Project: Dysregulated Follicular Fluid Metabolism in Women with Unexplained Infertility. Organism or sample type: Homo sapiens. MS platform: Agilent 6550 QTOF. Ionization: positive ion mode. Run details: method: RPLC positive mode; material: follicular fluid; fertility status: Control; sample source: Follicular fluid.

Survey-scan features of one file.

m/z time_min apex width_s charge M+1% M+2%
387.001 7.14 2.7e4 22 1 20 -
556.258 7.14 2.4e4 13 - - -
256.260 7.14 2.3e4 31 1 18 -
281.222 7.14 2.1e4 41 1 27 -
608.378 7.18 1.3e5 12 - - -
368.275 7.18 1.3e5 24 1 21 -
214.250 7.18 4.5e4 24 1 18 -
363.052 7.18 4.1e4 32 1 17 -
431.075 7.18 3.9e4 32 1 17 -
613.333 7.18 3.7e4 12 1 27 -
457.220 7.18 3.2e4 37 1 35 -
416.345 7.18 3.1e4 15 1 31 -
279.208 7.18 2.9e4 41 1 23 -
602.204 7.18 2.8e4 16 1 27 23
315.230 7.25 1.1e7 58 1 30 -
297.217 7.25 1.6e5 41 1 20 -
344.275 7.25 1.4e5 27 1 19 3
337.210 7.25 8.8e4 37 1 22 -
454.152 7.25 8.3e4 34 1 21 -
629.449 7.25 7.1e4 29 1 44 16
109.063 7.25 4.5e4 44 - - -
414.234 7.25 3.9e4 32 - - -
369.177 7.25 3.1e4 32 1 23 -
128.060 7.25 2.9e4 81 - - -
356.274 7.25 2.4e4 31 1 27 -
119.048 7.25 2.2e4 143 - - -
301.138 7.36 3.9e5 35 1 15 2
149.021 7.36 2.5e5 38 1 9 -
121.027 7.36 3.0e4 38 1 8 -
626.343 7.36 2.8e4 12 1 30 36
473.316 7.36 2.4e4 41 1 35 -
279.156 7.40 1.6e5 41 1 16 -
324.213 7.40 1.4e5 42 1 20 3
205.083 7.40 6.4e4 38 1 12 -
652.404 7.40 5.8e4 14 1 29 -
428.310 7.40 2.2e4 30 - - -
242.281 7.45 1.0e6 29 1 16 1
609.275 7.52 1.7e6 34 1 34 7
300.286 7.52 1.7e6 22 1 18 -
313.226 7.56 3.0e4 27 - - -
696.429 7.56 2.8e4 12 1 34 -
512.328 7.56 2.7e4 34 - - -
414.298 7.61 5.4e4 32 - - -
432.310 7.61 2.8e4 49 - - -
302.302 7.68 3.9e5 39 1 18 2
471.302 7.68 4.3e4 34 - - -
472.302 7.68 2.6e4 32 - - -
148.110 7.68 2.5e4 20 - - -
394.290 7.68 2.1e4 43 - - -
462.291 7.72 4.7e4 43 - - -
488.138 7.72 4.4e4 37 1 22 14
478.383 7.72 4.0e4 37 1 33 -
150.126 7.80 8.7e4 17 1 9 -
444.246 7.80 2.9e4 30 1 27 -
360.285 7.80 2.7e4 74 1 30 -
455.308 7.85 1.3e5 33 1 28 -
412.283 7.85 3.8e4 37 - - -
416.323 7.85 3.1e4 63 - - -
335.275 7.85 2.9e4 27 1 22 -
501.185 7.85 2.4e4 26 1 29 -
357.258 7.85 2.4e4 17 - - -
447.305 7.96 3.1e4 32 1 31 -
255.080 8.01 5.5e4 39 1 17 -
457.322 8.01 2.7e4 49 1 31 -
379.298 8.01 2.4e4 36 1 26 -
431.310 8.06 4.4e4 47 - - -
255.207 8.06 2.7e4 83 - - -
401.282 8.06 2.3e4 28 1 29 -
429.296 8.12 2.6e4 49 1 31 -
395.289 8.12 2.2e4 54 - - -
354.296 8.17 8.7e4 25 1 24 -
490.284 8.17 7.2e4 27 1 25 -
326.265 8.17 5.8e4 25 1 22 -
256.296 8.17 3.8e4 42 1 20 -
183.100 8.17 2.7e4 25 - - -
445.300 8.17 2.7e4 15 1 34 -
468.304 8.22 7.6e5 27 1 24 4
271.202 8.22 9.6e4 37 1 21 -
372.306 8.22 8.3e4 27 1 23 5
396.306 8.22 4.4e4 37 - - -
440.350 8.22 3.9e4 24 - - -
520.110 8.22 2.4e4 27 1 24 21
370.291 8.27 2.4e5 67 1 22 -
279.228 8.27 5.8e4 30 1 18 -
297.237 8.27 4.2e4 21 1 18 -
342.295 8.27 3.7e4 24 1 29 -
384.306 8.27 3.5e4 30 - - -
353.263 8.27 2.6e4 24 - - -
398.322 8.32 5.4e5 24 - - -
375.246 8.32 2.8e5 21 1 21 3
399.323 8.32 2.4e5 24 1 21 3
516.300 8.32 8.8e4 20 1 27 -
121.063 8.32 4.8e4 31 1 9 -
439.313 8.32 4.6e4 24 - - -
484.378 8.32 4.3e4 24 1 31 -
319.220 8.32 4.1e4 24 1 22 -
227.124 8.32 3.7e4 21 1 14 -
512.328 8.32 3.0e4 27 1 29 -
444.326 8.32 2.2e4 21 - - -
415.316 8.37 1.2e5 67 - - -
437.297 8.37 4.9e4 24 1 33 -
337.269 8.37 3.5e4 26 1 24 -
428.330 8.37 3.4e4 31 1 41 -
253.192 8.37 2.7e4 43 1 21 -
524.268 8.37 2.4e4 21 1 32 -
500.270 8.37 2.3e4 20 1 29 -
494.319 8.42 1.3e6 24 1 26 -
442.348 8.42 4.5e5 21 1 26 5
419.272 8.42 3.3e5 24 1 25 4
414.316 8.42 2.4e5 21 - - -
502.288 8.42 2.1e5 21 1 25 14
478.288 8.42 1.7e5 24 1 23 -
397.295 8.42 1.6e5 15 - - -
413.300 8.42 6.8e4 36 - - -
361.269 8.42 4.8e4 24 1 25 -
528.403 8.42 3.7e4 24 1 27 -
271.150 8.42 3.5e4 21 1 19 -
488.353 8.42 2.6e4 18 - - -
987.629 8.42 2.5e4 15 1 52 -
443.276 8.42 2.2e4 21 1 33 -
300.286 8.47 6.1e5 18 1 18 -
482.319 8.47 3.5e5 23 1 22 4
542.316 8.47 3.2e5 24 1 27 -
526.287 8.47 5.3e4 24 - - -
322.267 8.47 3.6e4 18 1 22 -
279.643 8.47 2.2e4 24 2 30 -
458.343 8.51 3.2e5 24 1 27 5
463.298 8.51 2.4e5 24 1 25 4
441.316 8.51 1.2e5 24 - - -
566.315 8.51 8.5e4 27 - - -
330.332 8.51 7.2e4 24 1 19 -
472.356 8.51 3.2e4 37 - - -
532.379 8.51 2.5e4 18 - - -
572.429 8.51 2.1e4 24 1 33 -
520.335 8.57 7.7e6 27 1 29 -
544.334 8.57 2.9e6 24 1 27 -
486.373 8.57 3.3e5 23 1 27 -
184.071 8.61 1.8e5 82 1 6 -
989.644 8.61 4.9e4 24 1 49 -
454.287 8.61 2.6e4 32 - - -
527.305 8.61 2.2e4 21 2 43 -
502.368 8.66 4.3e5 27 1 28 4
568.333 8.66 2.4e5 32 1 29 -
507.323 8.66 2.0e5 24 1 37 7
485.342 8.66 7.6e4 24 - - -
424.337 8.66 3.8e4 31 1 30 -
977.645 8.66 2.2e4 24 1 49 15
530.399 8.72 2.3e5 27 1 29 -
516.382 8.72 2.6e4 43 1 34 -
546.394 8.76 5.2e5 28 1 30 5
551.349 8.76 1.2e5 28 1 30 6
529.367 8.76 4.3e4 28 - - -
567.320 8.76 3.2e4 37 - - -
574.424 8.83 1.5e5 26 1 32 -
429.211 8.83 2.2e4 45 1 30 -
560.407 8.87 2.3e4 45 1 37 9
590.420 8.91 4.5e5 30 1 32 5
618.450 8.91 1.0e5 26 1 33 -
595.374 8.91 8.3e4 30 1 30 7
573.392 8.91 2.7e4 30 - - -
991.663 8.99 3.4e6 32 1 53 15
634.446 9.04 3.8e5 26 1 34 7
662.475 9.04 6.3e4 26 1 37 -
639.400 9.04 5.8e4 30 1 33 9
400.336 9.04 3.7e4 37 - - -
515.307 9.04 2.3e4 48 2 56 -
604.433 9.04 2.1e4 37 1 35 10
496.337 9.15 1.0e7 61 1 34 5
678.471 9.15 2.7e5 26 1 38 8
683.425 9.15 4.0e4 29 1 36 9
706.500 9.15 3.8e4 29 1 37 -
318.251 9.19 5.5e4 32 1 20 30
977.679 9.19 4.0e4 27 1 48 14
975.665 9.19 3.2e4 27 1 52 -
750.525 9.19 2.3e4 30 1 41 -
518.316 9.26 4.8e5 55 1 26 -
478.323 9.26 2.2e5 52 1 24 -
722.497 9.26 2.1e5 24 1 37 8
476.307 9.26 4.6e4 24 1 26 -
727.451 9.26 2.8e4 30 1 42 12
522.350 9.30 4.1e6 30 1 26 -
766.523 9.30 1.6e5 23 1 40 10
570.348 9.30 1.4e5 32 1 32 -
504.338 9.30 9.1e4 30 1 27 -
426.352 9.30 7.8e4 27 1 26 -
240.265 9.30 6.1e4 30 1 17 -
504.263 9.30 5.5e4 27 1 29 97
104.106 9.30 4.9e4 90 1 6 -
459.242 9.30 3.2e4 41 - - -
534.282 9.30 2.2e4 47 - - -
520.258 9.34 2.5e5 27 1 27 110
476.231 9.34 1.2e5 23 1 23 104
432.205 9.34 3.2e4 23 1 23 103
481.186 9.34 3.2e4 23 1 24 94
283.270 9.34 2.3e4 30 - - -
482.355 9.40 3.6e5 30 1 23 4
564.360 9.40 3.6e5 27 1 31 40
480.339 9.40 2.6e5 27 1 21 -
548.289 9.40 1.3e5 27 1 28 95
572.364 9.40 1.1e5 27 1 29 -
